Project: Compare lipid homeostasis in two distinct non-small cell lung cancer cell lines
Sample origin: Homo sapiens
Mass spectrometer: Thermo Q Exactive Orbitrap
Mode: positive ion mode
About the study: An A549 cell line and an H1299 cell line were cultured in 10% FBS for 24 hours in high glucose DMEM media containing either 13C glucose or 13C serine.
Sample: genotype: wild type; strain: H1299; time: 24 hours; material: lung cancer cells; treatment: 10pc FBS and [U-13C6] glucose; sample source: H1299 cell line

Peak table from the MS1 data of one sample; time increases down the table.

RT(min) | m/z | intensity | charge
16.48 | 654.7077 | 3.3e5 | 1
16.48 | 676.7318 | 3.0e5 | 1
16.48 | 658.7209 | 2.9e5 | 1
16.48 | 688.6802 | 2.8e5 | 1
16.48 | 684.6665 | 2.5e5 | 1
16.48 | 675.7284 | 2.4e5 | -
16.49 | 922.9473 | 4.3e5 | -
16.49 | 674.7249 | 3.4e5 | -
16.49 | 770.6773 | 2.5e5 | -
16.53 | 915.9238 | 7.8e5 | -
16.54 | 900.8738 | 1.3e6 | -
16.54 | 897.8638 | 8.7e5 | 1
16.54 | 811.7585 | 4.9e5 | 1
16.54 | 881.8101 | 3.9e5 | 1
16.54 | 844.7357 | 3.1e5 | -
16.54 | 924.9540 | 2.5e5 | -
16.55 | 907.8971 | 2.1e6 | 1
16.55 | 556.5300 | 9.8e5 | 1
16.55 | 917.9306 | 9.4e5 | -
16.55 | 919.9374 | 8.7e5 | -
16.55 | 912.9137 | 5.4e5 | -
16.56 | 894.8537 | 1.3e6 | -
16.56 | 596.6097 | 4.9e5 | 1
16.56 | 598.6164 | 4.8e5 | 1
16.56 | 578.5991 | 4.1e5 | -
16.56 | 583.5661 | 3.5e5 | 1
16.56 | 576.5924 | 3.3e5 | -
16.57 | 843.7311 | 5.6e5 | -
16.57 | 746.6814 | 5.3e5 | 1
16.57 | 586.5762 | 5.1e5 | 1
16.57 | 580.6058 | 4.8e5 | 1
16.57 | 594.6026 | 4.6e5 | -
16.57 | 568.5655 | 4.5e5 | 1
16.57 | 600.6231 | 3.7e5 | 1
16.57 | 595.6063 | 3.3e5 | -
16.57 | 883.8166 | 3.3e5 | -
16.57 | 579.6024 | 3.0e5 | -
16.57 | 577.5958 | 2.8e5 | -
16.57 | 910.8459 | 2.6e5 | -
16.57 | 608.6498 | 2.4e5 | 1
16.57 | 582.6124 | 3.0e5 | -
16.58 | 565.5555 | 3.5e5 | 1
16.59 | 830.6645 | 2.2e6 | 1
16.59 | 889.8372 | 2.2e6 | 1
16.59 | 901.8772 | 1.8e6 | -
16.59 | 902.8802 | 1.7e6 | -
16.59 | 895.8571 | 1.4e6 | 1
16.59 | 887.8304 | 1.4e6 | -
16.59 | 879.8034 | 1.2e6 | 1
16.59 | 899.8704 | 1.2e6 | -
16.59 | 656.5827 | 1.1e6 | 1
16.59 | 886.8271 | 8.3e5 | -
16.59 | 911.9104 | 8.0e5 | -
16.59 | 834.6775 | 6.7e5 | 1
16.59 | 885.8241 | 6.7e5 | -
16.59 | 856.7155 | 4.7e5 | -
16.59 | 852.6460 | 3.9e5 | 1
16.59 | 896.7988 | 2.8e5 | -
16.63 | 857.7189 | 2.6e5 | -
16.64 | 888.8337 | 1.4e6 | -
16.66 | 932.8648 | 8.5e5 | -
16.66 | 847.6991 | 2.5e5 | 1
16.66 | 860.6933 | 2.4e5 | 1
16.67 | 856.6801 | 3.5e5 | 1
16.70 | 642.6034 | 1.4e6 | 1
16.70 | 846.6957 | 4.5e5 | -
16.70 | 647.5587 | 5.9e5 | 1
16.70 | 884.8214 | 3.9e5 | -
16.72 | 933.8681 | 5.4e5 | -
16.73 | 948.8025 | 3.6e5 | 1
16.73 | 920.3119 | 3.2e5 | 1
16.75 | 883.7488 | 3.5e5 | 1
16.76 | 886.7585 | 3.6e5 | -
16.76 | 891.7758 | 3.4e5 | 1
16.76 | 890.7722 | 2.9e5 | -
16.77 | 898.7862 | 6.7e5 | 1
16.77 | 1399.9661 | 5.0e5 | 1
16.77 | 880.7414 | 4.7e5 | 1
16.77 | 887.7617 | 4.0e5 | 1
16.77 | 885.7554 | 3.5e5 | -
16.77 | 573.4879 | 2.7e5 | 1
16.77 | 568.5656 | 2.4e5 | 1
16.78 | 1421.9473 | 2.9e5 | 1
16.78 | 565.5556 | 2.8e5 | 1
16.79 | 880.7163 | 3.5e5 | 1
16.85 | 875.7219 | 7.5e5 | -
16.85 | 879.7387 | 6.9e5 | -
16.86 | 872.7117 | 1.6e6 | 1
16.86 | 876.7250 | 7.3e5 | -
16.86 | 877.7284 | 6.9e5 | 1
16.87 | 652.6605 | 4.7e5 | 1
16.88 | 834.7922 | 3.4e5 | -
16.89 | 880.6810 | 2.4e5 | 1
16.91 | 902.7404 | 1.4e6 | -
16.91 | 904.7468 | 1.3e6 | 1
16.91 | 899.7305 | 9.9e5 | -
16.91 | 907.7563 | 9.2e5 | 1
16.91 | 696.6868 | 4.0e5 | 1
16.91 | 916.7873 | 3.1e5 | 1
16.92 | 913.7765 | 3.6e5 | 1
